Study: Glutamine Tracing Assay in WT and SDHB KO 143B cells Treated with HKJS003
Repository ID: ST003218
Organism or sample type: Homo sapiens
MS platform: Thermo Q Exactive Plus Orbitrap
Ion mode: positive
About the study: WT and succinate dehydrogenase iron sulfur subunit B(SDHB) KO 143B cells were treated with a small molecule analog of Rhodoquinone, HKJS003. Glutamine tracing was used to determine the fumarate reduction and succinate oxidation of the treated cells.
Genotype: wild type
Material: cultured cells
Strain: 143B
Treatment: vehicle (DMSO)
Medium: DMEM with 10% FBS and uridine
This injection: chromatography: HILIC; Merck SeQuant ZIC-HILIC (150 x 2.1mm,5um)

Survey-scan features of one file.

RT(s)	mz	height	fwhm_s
725	180.904	5.2e4	56
725	165.071	4.9e4	67
725	242.999	4.2e4	9
725	214.099	3.6e4	10
725	150.103	3.2e4	13
725	149.133	3.1e4	9
727	201.973	1.1e5	67
727	243.158	8.1e4	23
727	262.907	7.5e4	78
727	236.957	6.6e4	78
727	186.186	5.1e4	17
727	688.200	5.0e4	122
727	118.091	4.5e4	16
727	106.087	3.5e4	22
727	163.098	2.9e4	20
728	164.930	1.7e5	61
728	131.082	4.4e4	20
728	325.161	4.1e4	16
728	158.922	4.0e4	25
728	169.086	3.7e4	20
728	216.123	3.5e4	10
730	220.133	5.4e4	64
730	163.123	4.9e4	46
730	130.168	3.8e4	16
730	206.118	3.4e4	13
730	151.076	3.2e4	10
731	487.214	8.9e4	20
731	118.091	5.0e4	7
731	158.081	4.4e4	13
731	253.180	3.8e4	17
731	165.139	3.8e4	27
731	186.944	3.6e4	32
733	131.165	6.5e4	35
733	211.169	5.2e4	119
733	232.170	3.8e4	30
734	142.098	5.9e4	30
734	172.112	5.7e4	123
734	191.129	4.2e4	48
734	84.064	4.2e4	16
734	272.222	3.9e4	26
